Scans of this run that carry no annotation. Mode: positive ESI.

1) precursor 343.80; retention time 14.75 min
ms2 = {75.0245: 100, 286.2182: 59, 117.0717: 18, 287.2237: 16, 242.2280: 11, 242.2324: 9, 288.2118: 5, 76.0247: 4, 288.2190: 4, 230.2081: 4, 230.2124: 3, 288.2286: 3, 328.2612: 3, 328.2714: 2, 288.2070: 2, 328.2663: 2}

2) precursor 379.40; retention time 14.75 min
ms2 = {368.2605: 100, 369.2599: 31, 75.0257: 28, 286.2206: 23, 370.2635: 13, 287.2213: 11, 117.0702: 10, 328.2638: 9, 195.1255: 6, 338.3425: 6, 287.2094: 6, 352.2834: 6, 89.0562: 5, 117.0778: 5, 369.2328: 5, 149.0263: 4, 288.2166: 4, 69.0706: 4, 133.0878: 4, 149.0195: 4, 242.2280: 4, 81.0682: 3}

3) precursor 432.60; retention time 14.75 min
ms2 = {149.0453: 100, 360.2384: 58, 239.1469: 32, 133.0097: 25, 89.0575: 22, 133.0846: 18, 150.0440: 17, 361.2323: 17, 286.2158: 16, 75.0245: 14, 328.2663: 14, 276.1591: 11, 402.2839: 10, 147.1160: 9, 240.1514: 9, 368.2605: 9, 95.0822: 8, 151.0426: 8, 177.1060: 8, 360.2143: 7, 399.3076: 6}

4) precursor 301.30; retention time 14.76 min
ms2 = {286.2183: 100, 75.0257: 77, 287.2214: 46, 242.2303: 16, 288.2215: 8, 88.0567: 6, 76.0247: 4, 243.2324: 4, 77.0229: 3, 74.0405: 3, 71.0825: 3, 118.0337: 2}

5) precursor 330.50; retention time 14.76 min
ms2 = {75.0245: 100, 117.0717: 43, 286.2183: 36, 76.0247: 30, 242.2303: 24, 287.2214: 14, 77.0229: 14, 328.2664: 7, 288.2191: 4, 118.0735: 4, 243.2346: 3, 88.0567: 3}

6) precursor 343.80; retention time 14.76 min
ms2 = {75.0245: 100, 286.2183: 48, 117.0717: 16, 287.2214: 15, 242.2303: 8, 76.0272: 4, 76.0247: 3, 288.2215: 3, 230.2103: 3, 328.2639: 3, 288.2167: 3, 230.2167: 3, 328.2715: 2, 230.2039: 2}

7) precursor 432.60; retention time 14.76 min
ms2 = {149.0436: 100, 360.2439: 54, 239.1492: 36, 89.0575: 29, 133.0097: 27, 133.0846: 21, 361.2485: 19, 150.0423: 16, 361.2351: 15, 328.2664: 14, 286.2183: 14, 75.0245: 12, 276.1616: 11, 360.2064: 9, 149.0229: 8, 87.0431: 7, 117.0748: 7, 151.0391: 7, 177.1117: 7, 368.2579: 7, 239.1295: 7, 362.2357: 6, 133.0976: 6, 360.3670: 6}

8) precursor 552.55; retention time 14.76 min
ms2 = {286.2230: 100, 117.0717: 47, 328.2664: 37, 346.2759: 33, 75.0245: 27, 133.0830: 24, 89.0575: 20, 287.2190: 19, 368.2579: 17, 283.1696: 16, 177.1117: 12, 438.1737: 11, 329.2664: 10, 399.1612: 9, 248.0228: 9, 347.2740: 9, 288.2143: 8, 440.1719: 8, 286.1992: 8, 250.0216: 7, 327.2067: 6}

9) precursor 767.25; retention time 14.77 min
ms2 = {328.2664: 100, 329.2690: 23, 117.0717: 13, 368.2579: 10, 346.2759: 7, 286.2183: 7, 330.2654: 5, 369.2628: 3, 75.0232: 3, 118.0720: 2, 369.2492: 2, 347.2820: 2}

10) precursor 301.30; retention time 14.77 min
ms2 = {286.2180: 100, 75.0244: 97, 287.2211: 36, 242.2279: 19, 288.2236: 9, 88.0565: 5, 76.0246: 4, 243.2321: 4, 74.0404: 4, 118.0320: 3, 71.0848: 3, 77.0191: 2}

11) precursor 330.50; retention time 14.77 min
ms2 = {75.0244: 100, 117.0716: 65, 286.2180: 46, 76.0246: 39, 242.2279: 32, 287.2211: 22, 77.0216: 19, 328.2636: 11, 288.2212: 6, 288.2164: 5, 118.0734: 5, 88.0565: 3, 243.2299: 3, 243.2343: 3, 119.0686: 3}

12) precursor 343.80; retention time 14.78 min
ms2 = {75.0244: 100, 286.2180: 68, 117.0731: 23, 287.2211: 22, 242.2279: 12, 288.2188: 6, 76.0258: 5, 230.2101: 5, 288.2260: 4, 328.2661: 3, 77.0216: 3, 243.2321: 2, 328.2585: 2}

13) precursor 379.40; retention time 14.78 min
ms2 = {368.2603: 100, 369.2598: 41, 75.0256: 24, 286.2204: 23, 117.0685: 10, 370.2552: 9, 89.0587: 9, 370.2444: 8, 287.2235: 8, 328.2661: 7, 195.1254: 7, 287.2116: 7, 328.2559: 6, 352.2806: 5, 133.0812: 4, 338.3398: 4, 83.0832: 3, 149.0245: 3, 76.0258: 3, 81.0706: 3, 118.0703: 3, 288.2212: 3, 329.2738: 3}

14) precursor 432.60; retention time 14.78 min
ms2 = {149.0451: 100, 360.2409: 65, 239.1511: 36, 89.0587: 33, 133.0844: 25, 361.2429: 24, 150.0439: 22, 133.0096: 20, 286.2204: 18, 328.2661: 15, 75.0231: 13, 149.0589: 13, 276.1684: 12, 87.0416: 9, 368.2576: 9, 399.2990: 9, 134.0103: 8, 195.1215: 8, 276.1590: 8, 362.2381: 8, 149.0245: 7, 133.0958: 7, 177.1096: 7}

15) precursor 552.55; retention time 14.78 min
ms2 = {286.2180: 100, 346.2835: 49, 328.2610: 48, 346.2704: 47, 117.0731: 44, 133.0828: 42, 75.0244: 30, 287.2235: 27, 89.0587: 20, 286.2013: 16, 368.2576: 15, 283.1740: 12, 399.1496: 12, 329.2661: 12, 438.1793: 12, 177.1134: 11, 177.1040: 9, 347.2685: 9, 487.3665: 9, 248.0225: 8, 358.1451: 8, 400.1535: 7}

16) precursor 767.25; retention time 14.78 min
ms2 = {328.2636: 100, 329.2687: 30, 117.0716: 14, 346.2783: 11, 368.2603: 9, 368.2657: 7, 286.2204: 7, 330.2677: 5, 75.0256: 3, 347.2816: 2, 347.2764: 2}

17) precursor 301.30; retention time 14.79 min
ms2 = {286.2201: 100, 75.0245: 88, 287.2232: 32, 242.2255: 19, 288.2186: 8, 76.0259: 7, 88.0566: 6, 243.2254: 4, 74.0417: 4, 118.0336: 3, 71.0837: 3, 77.0217: 2}

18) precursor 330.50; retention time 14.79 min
ms2 = {75.0245: 100, 286.2177: 47, 76.0247: 39, 117.0716: 31, 242.2277: 30, 287.2209: 21, 77.0217: 17, 328.2632: 10, 288.2186: 5, 118.0719: 5, 243.2320: 5, 288.2233: 4, 88.0566: 3, 119.0687: 2}

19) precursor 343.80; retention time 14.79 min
ms2 = {75.0245: 100, 286.2177: 52, 117.0716: 21, 287.2209: 18, 242.2299: 10, 76.0247: 5, 288.2209: 4, 230.2121: 4, 328.2632: 4, 230.2078: 3, 243.2320: 2, 77.0217: 2}

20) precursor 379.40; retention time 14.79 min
ms2 = {368.2599: 100, 369.2566: 29, 75.0245: 27, 286.2201: 25, 370.2602: 11, 117.0716: 11, 328.2632: 9, 287.2256: 8, 287.2185: 7, 195.1233: 7, 368.2382: 7, 352.2855: 6, 89.0574: 5, 75.0318: 5, 338.3342: 4, 328.2505: 4, 370.2385: 4, 71.0837: 3, 133.0845: 3, 149.0193: 3, 83.0859: 3, 329.2683: 3}

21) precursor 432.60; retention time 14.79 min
ms2 = {149.0434: 100, 360.2378: 59, 89.0574: 22, 133.0112: 20, 239.1510: 20, 361.2397: 19, 133.0828: 18, 286.2177: 15, 150.0421: 15, 328.2658: 14, 75.0257: 14, 361.2263: 13, 149.0228: 9, 109.1005: 8, 117.0732: 8, 151.0390: 8, 362.2404: 8, 177.1152: 8, 402.2861: 8, 149.1347: 7, 368.2599: 7}

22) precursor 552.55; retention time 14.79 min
ms2 = {286.2225: 100, 117.0732: 49, 328.2632: 46, 346.2779: 41, 75.0245: 28, 368.2626: 27, 287.2209: 24, 133.0845: 23, 89.0574: 18, 283.1738: 13, 347.2760: 13, 399.1604: 12, 329.2607: 12, 438.1728: 11, 440.1680: 11, 399.1407: 11, 369.2621: 11, 177.1133: 11, 248.0246: 10, 262.0317: 9, 288.2138: 8, 327.2086: 8, 346.2989: 8}

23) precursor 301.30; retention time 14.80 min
ms2 = {286.2176: 100, 75.0257: 92, 287.2231: 31, 242.2276: 20, 288.2256: 7, 243.2274: 5, 76.0235: 5, 88.0566: 4, 74.0417: 4, 118.0320: 3, 77.0229: 3, 71.0849: 3}

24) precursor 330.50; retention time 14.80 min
ms2 = {75.0244: 100, 286.2176: 33, 117.0716: 29, 76.0259: 25, 242.2276: 19, 287.2207: 15, 77.0229: 12, 328.2631: 7, 288.2208: 4, 118.0734: 4, 288.2160: 4, 243.2318: 2}

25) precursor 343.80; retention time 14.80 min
ms2 = {75.0244: 100, 286.2176: 62, 287.2207: 19, 117.0716: 19, 242.2298: 11, 242.2254: 11, 288.2160: 4, 230.2098: 4, 76.0247: 4, 288.2208: 4, 76.0272: 3, 328.2682: 3, 288.2088: 3, 243.2318: 2}

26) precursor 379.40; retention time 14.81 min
ms2 = {368.2596: 100, 286.2224: 49, 75.0244: 35, 369.2591: 31, 287.2231: 26, 117.0716: 19, 328.2682: 12, 89.0574: 11, 370.2681: 9, 195.1272: 8, 288.2256: 7, 338.3496: 6, 117.0792: 6, 133.0812: 5, 370.2518: 5, 85.1011: 5, 118.0688: 5, 242.2341: 5, 338.3288: 5, 368.2948: 5}

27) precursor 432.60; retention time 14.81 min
ms2 = {149.0434: 100, 360.2349: 62, 133.0128: 24, 361.2422: 20, 89.0574: 19, 328.2656: 17, 286.2128: 17, 239.1508: 13, 239.1421: 13, 75.0244: 13, 328.2784: 12, 150.0438: 11, 133.0812: 11, 362.2375: 11, 80.9463: 8, 87.0430: 8, 117.0686: 8, 151.0389: 8, 368.2570: 8, 147.1192: 7, 402.2802: 7, 69.0706: 6, 177.1095: 6}

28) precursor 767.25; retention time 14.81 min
ms2 = {328.2656: 100, 329.2682: 31, 346.2777: 11, 368.2542: 8, 368.2596: 7, 286.2176: 7, 117.0731: 5, 330.2646: 5, 117.0701: 4}

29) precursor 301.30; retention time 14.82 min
ms2 = {286.2179: 100, 75.0258: 77, 287.2187: 25, 242.2278: 16, 288.2115: 8, 288.2259: 7, 88.0581: 6, 76.0260: 6, 74.0406: 3, 243.2343: 3, 71.0838: 3, 118.0306: 2, 77.0218: 2}

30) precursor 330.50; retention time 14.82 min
ms2 = {75.0246: 100, 117.0718: 35, 286.2179: 35, 76.0260: 27, 242.2278: 23, 287.2210: 15, 77.0218: 12, 328.2660: 7, 288.2211: 5, 118.0720: 4, 243.2343: 2, 243.2299: 2, 88.0567: 2}

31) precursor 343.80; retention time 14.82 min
ms2 = {75.0246: 100, 286.2179: 60, 287.2234: 18, 117.0718: 17, 242.2300: 11, 76.0260: 4, 230.2122: 4, 288.2211: 3, 328.2660: 3, 328.2609: 2, 328.2737: 2, 243.2299: 2}

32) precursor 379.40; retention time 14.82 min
ms2 = {368.2574: 100, 286.2179: 37, 75.0258: 36, 369.2622: 33, 287.2210: 19, 370.2549: 14, 117.0718: 13, 328.2583: 13, 195.1215: 8, 89.0589: 6, 338.3370: 6, 352.2884: 6, 288.2140: 6, 76.0285: 5, 133.0813: 5, 368.2357: 5, 149.0212: 4, 242.2344: 4, 329.2660: 4, 346.2754: 4}

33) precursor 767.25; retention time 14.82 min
ms2 = {328.2660: 100, 329.2711: 25, 117.0718: 13, 286.2179: 9, 346.2754: 8, 368.2601: 8, 330.2701: 4, 75.0246: 3, 75.0270: 3}

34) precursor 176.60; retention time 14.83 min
ms2 = {75.0254: 100, 149.0242: 30, 149.0208: 27, 149.0276: 17, 91.0515: 12, 98.9579: 10, 119.0468: 9, 60.0433: 9, 119.0499: 9, 91.0556: 8, 91.0489: 8, 77.0375: 7, 76.0293: 7, 98.9607: 7, 65.0385: 6, 69.0421: 6, 69.0468: 6, 69.0714: 6, 76.0244: 6, 119.0530: 6, 69.0679: 6, 81.0691: 6, 77.0226: 5, 65.0363: 5, 74.0402: 5, 95.0846: 5, 149.0328: 4, 149.0345: 4, 69.0738: 4, 70.0656: 4, 88.0550: 4, 88.0762: 4, 94.0640: 4, 94.0654: 4, 128.1068: 4, 74.9350: 4}

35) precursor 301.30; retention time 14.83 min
ms2 = {286.2177: 100, 75.0254: 67, 287.2256: 42, 242.2319: 17, 288.2161: 7, 76.0256: 6, 243.2340: 4, 88.0550: 4, 118.0317: 3, 74.0390: 3, 71.0858: 2}

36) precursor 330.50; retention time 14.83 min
ms2 = {75.0242: 100, 117.0713: 43, 286.2177: 37, 76.0256: 35, 242.2275: 25, 287.2208: 17, 77.0214: 17, 328.2632: 9, 288.2185: 5, 118.0731: 5, 243.2318: 4, 243.2252: 3, 88.0563: 2}

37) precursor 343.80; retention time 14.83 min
ms2 = {75.0242: 100, 286.2177: 60, 117.0713: 24, 287.2184: 16, 287.2232: 16, 242.2297: 11, 76.0256: 7, 230.2119: 4, 288.2185: 3, 288.2233: 3, 230.2162: 3, 288.2137: 3, 243.2340: 3, 328.2658: 2, 77.0226: 2, 328.2709: 2, 243.2274: 2}

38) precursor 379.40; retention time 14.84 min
ms2 = {368.2572: 100, 286.2200: 59, 75.0242: 36, 369.2594: 29, 287.2208: 24, 328.2658: 14, 117.0683: 12, 195.1212: 10, 89.0585: 9, 370.2630: 9, 338.3446: 8, 149.0190: 6, 288.2161: 6, 329.2683: 5, 352.2882: 5, 242.2275: 5, 133.0826: 4}

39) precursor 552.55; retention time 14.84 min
ms2 = {286.2200: 100, 328.2632: 43, 346.2779: 37, 117.0713: 36, 133.0842: 29, 368.2545: 28, 75.0254: 26, 287.2232: 21, 487.3661: 16, 89.0572: 16, 438.1612: 14, 347.2839: 13, 177.1112: 13, 248.0244: 13, 509.3467: 12, 509.3722: 11, 329.2709: 11, 329.2581: 11, 440.1653: 11, 399.1492: 10, 451.3505: 9, 262.0408: 9, 281.0533: 9, 369.2757: 9, 327.2061: 8}

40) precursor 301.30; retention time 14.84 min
ms2 = {286.2203: 100, 75.0259: 77, 287.2235: 35, 242.2279: 17, 287.2067: 7, 288.2188: 6, 288.2140: 5, 76.0249: 5, 243.2256: 5, 288.2068: 4, 243.2344: 4, 288.2260: 4, 88.0582: 4, 243.2388: 3, 77.0231: 3, 74.0420: 3, 76.0225: 3, 118.0338: 3, 118.0307: 2, 71.0852: 2, 71.0828: 2, 85.0987: 2}

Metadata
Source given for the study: Water
Sample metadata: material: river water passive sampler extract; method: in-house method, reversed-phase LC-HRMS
